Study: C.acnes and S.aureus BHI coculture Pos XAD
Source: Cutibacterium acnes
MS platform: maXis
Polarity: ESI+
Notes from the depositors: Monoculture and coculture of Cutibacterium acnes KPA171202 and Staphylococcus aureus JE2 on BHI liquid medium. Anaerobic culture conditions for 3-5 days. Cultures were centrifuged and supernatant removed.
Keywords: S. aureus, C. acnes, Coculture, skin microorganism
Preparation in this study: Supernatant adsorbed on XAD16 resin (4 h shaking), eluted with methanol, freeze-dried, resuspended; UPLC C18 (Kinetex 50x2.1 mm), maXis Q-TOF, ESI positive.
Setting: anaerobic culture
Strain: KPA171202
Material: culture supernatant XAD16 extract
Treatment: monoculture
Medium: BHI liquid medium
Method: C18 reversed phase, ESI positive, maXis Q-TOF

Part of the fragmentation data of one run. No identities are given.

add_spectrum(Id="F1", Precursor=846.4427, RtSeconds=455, mz=[119.085, 120.087, 129.055, 135.081, 136.081, 147.065, 173.096, 230.108, 281.138, 282.143, 397.198, 415.210, 416.217, 417.215, 437.192, 438.198], y=[0.38, 0.04, 0.03, 0.17, 0.03, 0.04, 0.01, 0.01, 0.17, 0.01, 0.01, 0.34, 0.07, 0.02, 1.00, 0.03])

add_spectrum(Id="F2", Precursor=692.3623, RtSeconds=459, mz=[120.079, 136.073, 183.146, 184.155, 195.113, 197.126, 211.138, 217.133, 229.155, 230.114, 244.132, 326.211, 335.146, 336.155, 342.159, 364.170, 381.208, 382.173, 427.278, 432.211, 437.195, 495.263, 496.273, 533.284, 579.281, 580.279, 581.293, 692.365], y=[0.05, 0.04, 0.12, 0.06, 0.04, 0.06, 0.05, 0.05, 0.06, 0.05, 0.05, 0.04, 0.10, 0.05, 0.04, 0.04, 0.04, 0.15, 0.04, 0.07, 0.05, 0.07, 0.04, 0.07, 0.33, 0.09, 0.04, 1.00])

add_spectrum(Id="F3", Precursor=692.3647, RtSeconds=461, mz=[120.082, 147.070, 183.145, 184.150, 211.144, 217.131, 229.154, 230.110, 245.129, 268.069, 278.129, 335.157, 336.152, 337.236, 339.157, 359.217, 382.169, 430.296, 431.227, 432.209, 433.210, 437.203, 492.261, 495.259, 579.197, 579.275, 580.278, 692.364], y=[0.04, 0.04, 0.03, 0.04, 0.09, 0.03, 0.10, 0.05, 0.05, 0.04, 0.03, 0.08, 0.07, 0.04, 0.04, 0.03, 0.11, 0.04, 0.03, 0.16, 0.04, 0.06, 0.03, 0.20, 0.03, 0.67, 0.14, 1.00])

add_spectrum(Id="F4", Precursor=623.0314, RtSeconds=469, mz=[125.992, 206.970, 229.157, 269.938, 287.943, 289.944, 291.938, 292.922, 329.960, 331.955, 333.952, 351.958, 354.942, 391.983, 393.970, 395.963, 413.976, 415.976, 455.985, 457.980, 475.992, 477.989, 478.980, 540.004, 541.008, 558.016, 559.018, 623.033], y=[0.04, 0.04, 0.06, 0.06, 0.06, 0.09, 0.06, 0.04, 0.06, 0.14, 0.06, 0.11, 0.05, 0.04, 0.25, 0.06, 0.18, 0.11, 0.23, 0.06, 0.26, 0.43, 0.07, 1.00, 0.12, 0.34, 0.08, 0.88])

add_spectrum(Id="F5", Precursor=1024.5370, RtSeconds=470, mz=[148.063, 209.090, 211.145, 245.113, 246.117, 295.166, 296.170, 314.186, 355.163, 356.158, 373.173, 392.216, 393.217, 455.267, 486.267, 511.289, 512.296, 539.285, 540.289, 583.325, 584.326, 652.370, 653.377, 654.372, 780.430, 781.441, 827.432, 828.427], y=[0.11, 0.09, 0.07, 0.64, 0.07, 0.82, 0.11, 0.17, 0.25, 0.12, 0.22, 0.77, 0.12, 0.15, 0.12, 0.37, 0.12, 1.00, 0.23, 0.57, 0.16, 0.69, 0.22, 0.14, 0.11, 0.07, 0.07, 0.08])

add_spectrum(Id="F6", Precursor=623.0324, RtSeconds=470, mz=[204.973, 269.931, 287.947, 289.943, 290.927, 291.940, 292.928, 309.954, 311.949, 331.951, 333.947, 351.959, 353.953, 393.967, 395.965, 413.976, 415.975, 455.986, 457.984, 475.992, 476.993, 477.988, 478.987, 540.007, 541.011, 558.016, 559.026, 623.031], y=[0.04, 0.04, 0.04, 0.05, 0.07, 0.05, 0.04, 0.05, 0.06, 0.11, 0.05, 0.06, 0.06, 0.20, 0.04, 0.11, 0.11, 0.19, 0.07, 0.22, 0.04, 0.45, 0.06, 1.00, 0.12, 0.37, 0.06, 0.93])

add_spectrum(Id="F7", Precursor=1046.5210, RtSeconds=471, mz=[203.060, 204.087, 229.161, 244.126, 245.112, 246.110, 274.089, 292.098, 309.148, 336.144, 344.185, 345.021, 394.073, 409.252, 440.252, 441.193, 455.257, 540.290, 544.106, 567.210, 583.318, 637.365, 638.340, 849.429, 860.350, 913.454, 918.497, 1046.519], y=[0.02, 0.02, 0.02, 0.06, 0.06, 0.03, 0.04, 0.03, 0.02, 0.02, 0.05, 0.02, 0.02, 0.02, 0.05, 0.02, 0.02, 0.03, 0.02, 0.02, 0.04, 0.02, 0.02, 0.03, 0.02, 0.03, 0.04, 1.00])

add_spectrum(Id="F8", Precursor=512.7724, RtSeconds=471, mz=[116.071, 120.081, 148.067, 198.118, 199.107, 207.101, 217.133, 233.165, 239.139, 244.134, 245.115, 246.116, 255.132, 261.152, 283.127, 284.128, 295.160, 314.186, 342.177, 351.149, 358.210, 392.220, 427.263, 455.270, 466.302, 470.163, 472.292, 486.275], y=[0.13, 0.08, 0.07, 0.06, 0.05, 0.05, 0.35, 0.07, 0.09, 0.07, 1.00, 0.11, 0.08, 0.09, 0.39, 0.07, 0.29, 0.13, 0.15, 0.05, 0.14, 0.07, 0.08, 0.16, 0.05, 0.05, 0.15, 0.07])

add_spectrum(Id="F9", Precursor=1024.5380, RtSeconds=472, mz=[148.059, 245.113, 246.109, 295.164, 296.165, 314.185, 315.186, 342.181, 355.159, 356.143, 373.171, 392.217, 393.222, 427.262, 455.265, 472.287, 511.291, 512.303, 539.287, 540.289, 583.323, 584.326, 652.373, 653.374, 654.370, 780.419, 781.424, 827.430], y=[0.09, 0.64, 0.09, 0.62, 0.14, 0.18, 0.07, 0.17, 0.19, 0.14, 0.12, 0.71, 0.17, 0.08, 0.13, 0.06, 0.46, 0.10, 1.00, 0.27, 0.51, 0.27, 0.48, 0.23, 0.10, 0.16, 0.06, 0.10])

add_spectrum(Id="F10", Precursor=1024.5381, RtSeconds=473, mz=[209.089, 245.113, 295.163, 296.167, 314.183, 342.180, 355.158, 356.148, 373.173, 392.218, 393.220, 427.269, 455.262, 456.268, 472.287, 486.262, 511.287, 512.302, 539.287, 540.290, 541.288, 583.322, 584.326, 652.371, 653.373, 654.361, 780.430, 827.434], y=[0.09, 0.84, 0.91, 0.13, 0.20, 0.17, 0.16, 0.14, 0.19, 0.78, 0.18, 0.08, 0.19, 0.07, 0.10, 0.11, 0.40, 0.10, 1.00, 0.33, 0.08, 0.50, 0.23, 0.56, 0.21, 0.07, 0.15, 0.10])

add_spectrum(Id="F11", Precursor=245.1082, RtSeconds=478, mz=[115.052, 146.061, 148.082, 156.065, 165.070, 185.070, 199.091, 217.089, 218.095, 219.101, 229.084, 230.103, 231.086, 242.076, 243.045, 243.090, 245.106], y=[0.02, 0.04, 0.03, 0.03, 0.03, 0.04, 0.05, 0.44, 0.64, 0.10, 0.03, 0.03, 0.02, 0.03, 0.03, 0.17, 1.00])

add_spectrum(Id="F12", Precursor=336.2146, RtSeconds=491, mz=[95.084, 118.063, 119.048, 123.042, 123.076, 136.041, 136.075, 146.064, 147.043, 165.054, 166.051, 167.077, 168.071, 180.082, 182.082, 191.069, 233.032, 235.134, 240.122, 309.085], y=[0.12, 0.06, 0.17, 0.11, 0.06, 0.05, 1.00, 0.08, 0.18, 0.57, 0.07, 0.05, 0.06, 0.06, 0.25, 0.05, 0.06, 0.07, 0.06, 0.05])
